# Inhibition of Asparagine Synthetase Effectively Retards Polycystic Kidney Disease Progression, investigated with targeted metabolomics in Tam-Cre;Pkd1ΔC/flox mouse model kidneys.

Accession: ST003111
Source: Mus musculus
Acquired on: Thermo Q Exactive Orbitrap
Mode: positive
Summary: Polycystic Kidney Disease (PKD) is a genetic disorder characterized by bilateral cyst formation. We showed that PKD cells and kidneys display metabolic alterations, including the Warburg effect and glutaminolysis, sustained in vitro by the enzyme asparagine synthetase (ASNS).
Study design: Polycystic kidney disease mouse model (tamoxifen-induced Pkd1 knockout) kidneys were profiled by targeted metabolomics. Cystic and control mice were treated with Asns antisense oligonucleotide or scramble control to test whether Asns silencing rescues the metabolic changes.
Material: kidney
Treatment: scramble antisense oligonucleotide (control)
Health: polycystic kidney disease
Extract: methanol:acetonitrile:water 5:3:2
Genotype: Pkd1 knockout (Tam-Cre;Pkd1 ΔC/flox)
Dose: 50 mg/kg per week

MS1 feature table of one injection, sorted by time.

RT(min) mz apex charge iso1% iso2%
2.13 816.591 1.1e6 1 59 -
2.13 818.607 9.8e5 1 58 -
2.13 580.361 8.8e5 1 42 -
2.13 535.335 8.6e5 2 65 -
2.13 582.377 7.5e5 1 40 -
2.13 736.576 7.1e5 1 24 -
2.13 756.553 7.1e5 1 57 -
2.13 84.286 3.1e5 - - -
2.13 89.731 3.0e5 - - -
2.13 212.237 2.9e5 - - -
2.13 515.800 2.7e5 2 72 -
2.13 84.510 2.5e5 - - -
2.13 821.625 2.0e5 - - -
2.13 90.067 2.0e5 - - -
2.13 814.633 2.0e5 1 63 -
2.13 745.594 1.9e5 - - -
2.13 753.563 1.9e5 - - -
2.13 111.522 1.7e5 - - -
2.13 534.327 1.7e5 - - -
2.13 800.617 1.6e5 - - -
2.13 718.575 1.6e5 - - -
2.13 89.843 1.5e5 - - -
2.13 571.035 1.3e5 - - -
2.13 484.385 1.2e5 - - -
2.13 526.822 1.2e5 - - -
2.13 718.539 1.1e5 - - -
2.13 551.281 1.0e5 - - -
2.13 415.763 9.2e4 - - -
2.13 681.494 8.6e4 - - -
2.13 440.358 8.2e4 - - -
2.13 793.594 2.1e6 1 40 23
2.13 513.322 8.8e5 2 58 -
2.13 788.616 7.9e5 1 48 -
2.13 766.575 6.8e5 1 52 -
2.13 89.619 6.4e5 - - -
2.13 762.591 6.1e5 - - -
2.13 833.588 4.3e5 - - -
2.13 493.787 3.3e5 2 65 -
2.13 558.421 2.2e5 - - -
2.13 504.809 1.9e5 2 60 -
2.13 814.573 1.6e5 1 52 -
2.13 745.558 1.4e5 - - -
2.13 858.601 1.3e5 - - -
2.13 742.575 1.1e5 - - -
2.13 820.585 1.1e5 1 60 -
2.13 812.672 8.8e4 - - -
2.13 88.178 8.8e4 - - -
2.13 90.179 8.5e4 - - -
2.14 111.020 1.5e6 - - -
2.14 260.168 1.1e6 1 11 -
2.14 491.309 9.7e5 2 50 -
2.14 469.296 8.5e5 2 52 -
2.14 471.773 3.2e5 2 45 -
2.14 622.408 2.6e5 1 37 -
2.14 778.575 2.5e5 - - -
2.14 526.293 2.5e5 - - -
2.14 482.796 2.0e5 - - -
2.14 460.783 1.7e5 - - -
2.14 659.481 1.0e5 - - -
2.14 322.259 9.4e4 - - -
2.14 225.149 9.1e4 - - -
2.14 676.455 8.2e4 - - -
2.14 124.087 2.2e6 - - -
2.14 115.050 4.9e5 - - -
2.14 299.183 4.2e5 - - -
2.14 311.185 3.6e5 - - -
2.14 178.123 3.4e5 - - -
2.14 327.008 3.4e5 - - -
2.14 329.005 3.0e5 - - -
2.14 103.087 3.0e5 - - -
2.14 920.558 1.5e5 - - -
2.14 242.284 1.5e5 - - -
2.14 330.300 1.3e5 - - -
2.14 331.003 9.9e4 - - -
2.15 198.185 6.2e5 1 12 -
2.15 171.138 3.3e5 - - -
2.15 447.283 3.1e5 2 60 -
2.15 277.201 3.0e5 - - -
2.15 294.227 2.8e5 - - -
2.15 876.532 2.8e5 1 47 -
2.15 449.760 1.8e5 2 51 -
2.15 225.196 1.7e5 - - -
2.15 451.320 1.3e5 - - -
2.15 194.154 5.4e5 1 21 -
2.15 832.506 4.2e5 1 52 -
2.15 468.368 1.5e5 - - -
2.16 393.286 9.8e5 1 17 -
2.16 387.193 4.8e5 - - -
2.16 788.480 4.8e5 1 50 16
2.16 376.259 4.4e5 - - -
2.16 398.241 2.5e5 - - -
2.16 199.180 1.1e5 - - -
2.16 421.317 9.3e4 - - -
2.16 744.453 6.4e5 1 36 -
2.16 348.326 1.6e5 - - -
2.16 266.284 1.5e5 - - -
2.16 749.409 1.1e5 1 62 -
2.16 334.310 8.6e4 - - -
2.16 415.212 2.0e6 1 26 -
2.16 432.238 1.0e6 1 25 -
